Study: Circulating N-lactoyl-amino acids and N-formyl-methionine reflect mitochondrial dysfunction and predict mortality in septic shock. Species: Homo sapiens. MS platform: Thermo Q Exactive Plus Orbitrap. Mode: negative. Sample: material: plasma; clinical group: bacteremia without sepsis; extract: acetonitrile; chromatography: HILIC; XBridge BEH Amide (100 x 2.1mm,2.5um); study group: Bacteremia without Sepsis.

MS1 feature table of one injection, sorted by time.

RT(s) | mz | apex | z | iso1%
277 | 434.021 | 2.3e5 | - | -
277 | 892.926 | 2.2e5 | 1 | 28
277 | 327.129 | 2.1e5 | - | -
277 | 302.661 | 1.7e5 | 2 | 31
277 | 331.071 | 1.5e5 | - | -
277 | 157.025 | 1.4e5 | - | -
277 | 322.114 | 1.2e5 | - | -
277 | 498.014 | 1.0e5 | - | -
277 | 351.104 | 9.4e4 | - | -
277 | 451.987 | 7.9e4 | - | -
277 | 125.900 | 6.7e4 | - | -
277 | 193.035 | 5.6e4 | - | -
277 | 301.060 | 5.4e4 | - | -
277 | 127.051 | 3.9e4 | - | -
277 | 132.030 | 3.9e4 | - | -
277 | 187.072 | 3.4e4 | - | -
277 | 408.130 | 3.2e4 | - | -
277 | 516.024 | 3.0e4 | - | -
277 | 179.063 | 2.6e4 | - | -
277 | 119.025 | 2.3e4 | - | -
278 | 350.039 | 5.7e5 | 1 | 15
278 | 416.011 | 4.9e5 | 1 | 14
278 | 454.050 | 4.7e5 | 1 | 17
278 | 239.024 | 4.0e5 | 1 | 9
278 | 326.125 | 2.9e5 | - | -
278 | 339.110 | 2.5e5 | 1 | 12
278 | 282.033 | 2.2e5 | - | -
278 | 296.099 | 1.8e5 | - | -
278 | 412.039 | 1.8e5 | - | -
278 | 282.083 | 1.7e5 | - | -
278 | 325.077 | 1.4e5 | - | -
278 | 539.139 | 1.3e5 | - | -
278 | 365.135 | 8.6e4 | - | -
278 | 338.114 | 8.2e4 | - | -
278 | 430.005 | 7.4e4 | - | -
278 | 255.073 | 7.1e4 | - | -
278 | 164.978 | 6.3e4 | - | -
278 | 437.035 | 6.2e4 | - | -
278 | 574.092 | 6.2e4 | - | -
278 | 410.060 | 5.4e4 | - | -
278 | 334.127 | 5.1e4 | - | -
278 | 368.049 | 5.0e4 | - | -
278 | 152.048 | 4.8e4 | - | -
278 | 186.077 | 4.4e4 | - | -
278 | 431.985 | 4.3e4 | - | -
278 | 437.993 | 3.7e4 | - | -
278 | 144.975 | 3.7e4 | - | -
278 | 215.104 | 3.4e4 | - | -
278 | 187.042 | 3.4e4 | - | -
278 | 372.021 | 3.4e4 | - | -
278 | 179.048 | 3.3e4 | - | -
278 | 212.002 | 3.2e4 | - | -
278 | 319.020 | 3.1e4 | - | -
278 | 128.010 | 3.1e4 | - | -
278 | 265.075 | 3.0e4 | - | -
278 | 285.027 | 3.0e4 | - | -
278 | 204.056 | 3.0e4 | - | -
278 | 128.045 | 2.0e4 | - | -
280 | 99.007 | 4.3e5 | - | -
280 | 344.135 | 2.2e5 | - | -
280 | 102.056 | 2.1e5 | - | -
280 | 310.151 | 2.0e5 | - | -
280 | 94.981 | 1.9e5 | - | -
280 | 332.145 | 1.6e5 | - | -
280 | 205.052 | 1.2e5 | - | -
280 | 178.072 | 1.2e5 | - | -
280 | 272.098 | 1.1e5 | - | -
280 | 269.088 | 1.0e5 | - | -
280 | 340.071 | 1.0e5 | - | -
280 | 145.062 | 9.8e4 | - | -
280 | 142.996 | 5.7e4 | - | -
280 | 182.989 | 5.6e4 | - | -
280 | 217.119 | 5.2e4 | - | -
280 | 159.077 | 5.2e4 | - | -
280 | 147.947 | 5.2e4 | - | -
280 | 135.030 | 4.9e4 | - | -
280 | 473.239 | 4.8e4 | - | -
280 | 257.085 | 4.3e4 | - | -
280 | 160.007 | 3.4e4 | - | -
280 | 154.062 | 3.4e4 | - | -
280 | 155.046 | 3.1e4 | - | -
281 | 153.017 | 4.3e5 | - | -
281 | 198.114 | 2.2e5 | - | -
281 | 378.177 | 1.5e5 | - | -
281 | 277.074 | 1.3e5 | - | -
281 | 253.057 | 1.2e5 | - | -
281 | 359.120 | 9.3e4 | - | -
281 | 213.113 | 4.8e4 | - | -
281 | 192.088 | 4.4e4 | - | -
281 | 325.125 | 4.1e4 | - | -
281 | 276.077 | 3.6e4 | - | -
281 | 115.021 | 3.2e4 | - | -
281 | 148.991 | 3.0e4 | - | -
282 | 124.002 | 2.8e5 | - | -
282 | 223.020 | 1.8e5 | - | -
282 | 235.020 | 9.6e4 | - | -
282 | 172.062 | 3.5e4 | - | -
282 | 321.080 | 2.9e4 | - | -
282 | 463.093 | 2.8e4 | - | -
283 | 204.014 | 3.9e5 | - | -
283 | 286.017 | 1.7e5 | - | -
283 | 346.038 | 1.4e5 | - | -
283 | 469.056 | 9.1e4 | - | -
283 | 244.006 | 8.5e4 | - | -
283 | 106.041 | 8.3e4 | - | -
283 | 266.014 | 7.1e4 | - | -
283 | 353.157 | 6.2e4 | - | -
283 | 287.041 | 5.8e4 | - | -
283 | 226.058 | 4.6e4 | - | -
283 | 123.056 | 4.0e4 | - | -
284 | 256.059 | 4.5e5 | 1 | 9
284 | 146.046 | 2.4e5 | - | -
284 | 362.096 | 1.6e5 | - | -
284 | 280.084 | 1.1e5 | - | -
284 | 504.132 | 9.0e4 | - | -
284 | 173.093 | 4.6e4 | - | -
284 | 242.985 | 4.2e4 | - | -
284 | 283.067 | 2.9e4 | - | -
286 | 222.135 | 6.4e5 | 1 | 10
286 | 171.041 | 4.1e5 | - | -
286 | 214.102 | 3.0e5 | - | -
286 | 958.886 | 2.4e5 | 1 | 27
286 | 202.049 | 2.4e5 | - | -
286 | 343.187 | 2.0e5 | - | -
286 | 311.666 | 1.7e5 | - | -
286 | 297.146 | 1.4e5 | - | -
286 | 106.044 | 8.4e4 | - | -
286 | 263.018 | 8.3e4 | - | -
286 | 403.122 | 7.3e4 | - | -
286 | 339.056 | 5.4e4 | - | -
286 | 397.116 | 4.6e4 | - | -
286 | 135.971 | 4.2e4 | - | -
286 | 447.009 | 3.9e4 | - | -
286 | 215.138 | 3.4e4 | - | -
287 | 468.171 | 6.7e5 | 1 | 16
287 | 191.020 | 3.7e5 | 1 | 8
287 | 590.109 | 3.7e5 | 1 | 17
287 | 466.205 | 3.0e5 | - | -
287 | 464.240 | 2.8e5 | - | -
287 | 111.031 | 2.7e5 | - | -
287 | 588.144 | 2.6e5 | 1 | 26
287 | 365.071 | 2.1e5 | - | -
287 | 163.040 | 1.6e5 | - | -
287 | 140.023 | 1.5e5 | - | -
287 | 673.192 | 1.2e5 | - | -
287 | 267.010 | 1.1e5 | - | -
287 | 401.062 | 1.0e5 | - | -
287 | 399.096 | 9.4e4 | - | -
287 | 181.064 | 9.1e4 | - | -
287 | 407.070 | 8.8e4 | - | -
287 | 119.050 | 8.7e4 | - | -
287 | 93.035 | 8.2e4 | - | -
287 | 122.000 | 8.1e4 | - | -
287 | 586.178 | 7.7e4 | - | -
287 | 208.062 | 6.9e4 | - | -
287 | 107.050 | 5.4e4 | - | -
287 | 421.079 | 5.3e4 | - | -
287 | 793.165 | 5.2e4 | - | -
287 | 161.009 | 4.4e4 | - | -
287 | 572.127 | 4.4e4 | - | -
287 | 343.995 | 4.4e4 | - | -
287 | 379.069 | 4.2e4 | - | -
287 | 104.007 | 3.3e4 | - | -
287 | 356.029 | 3.3e4 | - | -
287 | 548.209 | 3.0e4 | - | -
287 | 265.015 | 2.8e4 | - | -
287 | 162.056 | 2.6e4 | - | -
287 | 185.082 | 2.5e4 | - | -
288 | 592.075 | 4.0e5 | 1 | 23
288 | 238.025 | 2.6e5 | - | -
288 | 405.104 | 2.3e5 | - | -
288 | 112.015 | 2.3e5 | - | -
288 | 344.073 | 1.9e5 | - | -
288 | 467.091 | 1.5e5 | 1 | 28
288 | 163.061 | 1.5e5 | - | -
288 | 403.027 | 1.4e5 | - | -
288 | 445.012 | 1.1e5 | - | -
288 | 278.044 | 9.4e4 | - | -
288 | 373.043 | 8.7e4 | - | -
288 | 443.046 | 8.1e4 | - | -
288 | 608.048 | 7.2e4 | - | -
288 | 240.023 | 7.1e4 | - | -
288 | 382.112 | 6.3e4 | - | -
288 | 236.002 | 5.7e4 | - | -
288 | 547.169 | 5.0e4 | - | -
288 | 549.094 | 4.1e4 | - | -
288 | 222.098 | 3.3e4 | - | -
289 | 264.035 | 6.7e5 | - | -
289 | 239.991 | 3.5e5 | - | -
289 | 284.052 | 1.4e5 | - | -
289 | 241.988 | 1.3e5 | - | -
289 | 171.066 | 9.4e4 | - | -
289 | 139.032 | 6.9e4 | - | -
289 | 811.824 | 5.9e4 | - | -
289 | 157.037 | 3.4e4 | - | -
289 | 487.107 | 3.1e4 | - | -
290 | 116.029 | 2.8e5 | - | -
290 | 531.109 | 1.7e5 | - | -
290 | 339.092 | 1.7e5 | - | -
290 | 506.151 | 1.3e5 | - | -
290 | 314.092 | 1.0e5 | - | -
290 | 182.116 | 1.0e5 | - | -
290 | 201.965 | 1.0e5 | - | -
290 | 215.024 | 9.1e4 | - | -
290 | 337.127 | 8.6e4 | - | -
290 | 366.055 | 5.1e4 | - | -
290 | 215.047 | 4.2e4 | - | -
290 | 89.028 | 4.2e4 | - | -
290 | 136.040 | 3.2e4 | - | -
291 | 326.146 | 2.7e5 | - | -
291 | 134.028 | 2.5e5 | - | -
291 | 348.070 | 2.2e5 | - | -
291 | 333.057 | 1.9e5 | - | -
291 | 125.900 | 6.5e4 | - | -
291 | 481.129 | 6.5e4 | - | -
291 | 280.078 | 5.2e4 | - | -
291 | 157.050 | 5.0e4 | - | -
291 | 208.935 | 4.3e4 | - | -
291 | 135.895 | 3.8e4 | - | -
291 | 156.998 | 3.7e4 | - | -
291 | 197.093 | 3.4e4 | - | -
291 | 135.045 | 3.3e4 | - | -
293 | 329.029 | 6.4e5 | - | -
293 | 103.040 | 5.4e5 | 1 | 7
293 | 149.045 | 5.2e5 | - | -
293 | 132.868 | 2.5e5 | - | -
293 | 144.066 | 2.4e5 | - | -
293 | 326.109 | 2.3e5 | - | -
293 | 156.053 | 2.2e5 | - | -
293 | 98.949 | 2.1e5 | - | -
293 | 327.063 | 2.1e5 | - | -
293 | 156.064 | 1.8e5 | - | -
293 | 473.085 | 1.4e5 | - | -
293 | 134.865 | 1.3e5 | - | -
293 | 255.133 | 1.2e5 | - | -
293 | 451.103 | 1.2e5 | - | -
293 | 307.047 | 1.1e5 | - | -
293 | 292.034 | 8.6e4 | - | -
293 | 136.892 | 7.6e4 | - | -
293 | 214.049 | 7.0e4 | - | -
293 | 411.032 | 6.9e4 | - | -
293 | 409.067 | 5.9e4 | - | -
293 | 212.060 | 5.8e4 | - | -
293 | 220.971 | 4.8e4 | - | -
293 | 201.026 | 4.1e4 | - | -
293 | 238.056 | 3.0e4 | - | -
294 | 249.022 | 6.2e5 | - | -
294 | 281.067 | 5.4e5 | - | -
294 | 210.038 | 4.5e5 | - | -
294 | 125.007 | 2.8e5 | - | -
294 | 227.961 | 2.8e5 | - | -
294 | 134.895 | 2.5e5 | - | -
294 | 285.095 | 2.4e5 | - | -
294 | 900.861 | 2.4e5 | 1 | 20
294 | 129.032 | 2.1e5 | - | -
294 | 273.000 | 2.1e5 | - | -
294 | 150.017 | 2.1e5 | - | -
294 | 192.030 | 2.0e5 | - | -
294 | 476.025 | 1.9e5 | - | -
294 | 286.978 | 1.8e5 | - | -
294 | 279.060 | 1.5e5 | - | -
294 | 278.981 | 1.4e5 | - | -
294 | 185.994 | 1.4e5 | - | -
294 | 353.007 | 1.3e5 | - | -
294 | 357.035 | 1.1e5 | - | -
294 | 183.963 | 1.0e5 | - | -
294 | 194.906 | 9.9e4 | - | -
294 | 125.005 | 9.7e4 | - | -
294 | 292.042 | 9.4e4 | - | -
294 | 361.007 | 7.0e4 | - | -
294 | 331.091 | 6.6e4 | - | -
294 | 345.097 | 6.3e4 | - | -
294 | 157.087 | 5.4e4 | - | -
294 | 904.888 | 5.3e4 | - | -
294 | 208.006 | 3.8e4 | - | -
294 | 102.038 | 3.8e4 | - | -
294 | 99.926 | 3.3e4 | - | -
294 | 122.033 | 2.4e4 | - | -
295 | 79.957 | 6.1e5 | - | -
295 | 181.966 | 3.4e5 | - | -
295 | 418.001 | 2.8e5 | - | -
295 | 208.985 | 2.3e5 | - | -
295 | 164.000 | 1.6e5 | - | -
295 | 338.110 | 1.4e5 | - | -
295 | 302.000 | 9.0e4 | - | -
295 | 175.018 | 8.4e4 | - | -
295 | 232.020 | 7.7e4 | - | -
295 | 246.003 | 7.1e4 | - | -
295 | 213.013 | 6.3e4 | - | -
295 | 334.081 | 6.2e4 | - | -
295 | 200.986 | 6.2e4 | - | -
295 | 122.024 | 5.9e4 | - | -
295 | 316.045 | 4.1e4 | - | -
296 | 298.160 | 4.3e5 | - | -
296 | 288.014 | 1.8e5 | - | -
296 | 172.098 | 1.2e5 | - | -
296 | 357.110 | 9.7e4 | - | -
296 | 370.017 | 8.5e4 | - | -
296 | 156.001 | 5.8e4 | - | -
296 | 194.026 | 5.6e4 | - | -
296 | 118.005 | 3.1e4 | - | -
297 | 255.087 | 7.4e5 | 1 | 12
297 | 130.051 | 7.3e5 | - | -
297 | 181.009 | 2.0e5 | - | -
297 | 112.040 | 1.2e5 | - | -
297 | 147.947 | 6.7e4 | - | -
298 | 293.069 | 6.4e5 | 1 | 9
298 | 245.043 | 1.8e5 | - | -
298 | 141.012 | 6.8e4 | - | -
298 | 247.040 | 5.9e4 | - | -
298 | 374.143 | 4.7e4 | - | -
300 | 116.972 | 2.8e5 | - | -
300 | 154.061 | 1.8e5 | - | -
300 | 90.010 | 6.9e4 | - | -
300 | 320.997 | 5.9e4 | - | -
300 | 158.989 | 5.4e4 | - | -
301 | 305.023 | 3.9e5 | - | -
301 | 180.034 | 3.8e5 | - | -
301 | 278.062 | 3.7e5 | - | -
301 | 84.951 | 3.6e5 | - | -
301 | 360.097 | 2.0e5 | - | -
301 | 160.062 | 1.5e5 | - | -
301 | 387.026 | 1.3e5 | - | -
301 | 263.012 | 1.3e5 | - | -
301 | 261.028 | 1.2e5 | - | -
301 | 213.113 | 8.1e4 | - | -
301 | 164.028 | 6.6e4 | - | -
302 | 125.024 | 7.1e5 | - | -
302 | 223.020 | 7.1e5 | - | -
302 | 314.155 | 5.0e5 | - | -
302 | 326.146 | 2.6e5 | - | -
302 | 332.166 | 1.6e5 | - | -
302 | 328.984 | 1.5e5 | - | -
302 | 410.987 | 1.0e5 | - | -
302 | 345.016 | 1.0e5 | - | -
302 | 122.024 | 9.6e4 | - | -
302 | 478.224 | 7.6e4 | - | -
302 | 161.009 | 6.5e4 | - | -
303 | 310.091 | 6.8e5 | - | -
303 | 299.136 | 5.3e5 | - | -
303 | 302.155 | 4.9e5 | - | -
303 | 187.072 | 4.0e5 | - | -
303 | 356.102 | 3.0e5 | - | -
303 | 175.072 | 2.4e5 | - | -
303 | 124.003 | 2.2e5 | - | -
303 | 217.048 | 2.2e5 | - | -
303 | 253.080 | 2.0e5 | - | -
303 | 173.093 | 1.9e5 | - | -
303 | 287.052 | 1.9e5 | - | -
303 | 246.981 | 1.9e5 | - | -
303 | 775.846 | 1.9e5 | - | -
303 | 353.157 | 1.5e5 | - | -
303 | 472.204 | 1.4e5 | - | -
303 | 344.135 | 1.2e5 | - | -
303 | 217.019 | 1.2e5 | - | -
303 | 310.114 | 1.1e5 | - | -
303 | 306.067 | 7.5e4 | - | -
304 | 222.047 | 7.2e5 | - | -
304 | 364.162 | 7.1e5 | 1 | 21
304 | 97.030 | 6.9e5 | - | -
304 | 272.098 | 6.5e5 | - | -
304 | 185.067 | 4.9e5 | - | -
304 | 129.019 | 4.6e5 | - | -
304 | 275.108 | 3.8e5 | - | -
304 | 370.182 | 3.6e5 | - | -
304 | 370.156 | 3.6e5 | - | -
304 | 176.039 | 2.9e5 | - | -
304 | 264.072 | 2.4e5 | - | -
304 | 84.009 | 2.3e5 | - | -
304 | 307.084 | 2.1e5 | - | -
304 | 111.020 | 1.5e5 | - | -
304 | 225.054 | 1.4e5 | - | -
304 | 199.098 | 1.4e5 | - | -
304 | 108.030 | 1.2e5 | - | -
304 | 235.020 | 1.1e5 | - | -
304 | 383.066 | 1.0e5 | - | -
304 | 334.127 | 9.8e4 | - | -
305 | 143.024 | 6.9e5 | - | -
305 | 127.001 | 4.5e5 | - | -
305 | 113.020 | 4.3e5 | - | -
305 | 91.029 | 4.2e5 | - | -
305 | 305.118 | 3.8e5 | - | -
305 | 178.978 | 3.4e5 | - | -
305 | 112.986 | 3.1e5 | - | -
305 | 407.096 | 2.9e5 | - | -
305 | 145.062 | 2.8e5 | - | -
305 | 401.075 | 2.6e5 | - | -
305 | 227.079 | 2.4e5 | - | -
305 | 88.997 | 2.3e5 | - | -
305 | 128.005 | 2.3e5 | - | -
305 | 120.045 | 2.3e5 | - | -
305 | 88.004 | 2.1e5 | - | -
305 | 313.115 | 1.9e5 | - | -
305 | 179.029 | 1.9e5 | - | -
305 | 327.101 | 1.9e5 | - | -
305 | 293.176 | 1.8e5 | - | -
305 | 184.993 | 1.8e5 | - | -
305 | 219.046 | 1.6e5 | - | -
305 | 107.042 | 1.6e5 | - | -
305 | 147.040 | 1.5e5 | - | -
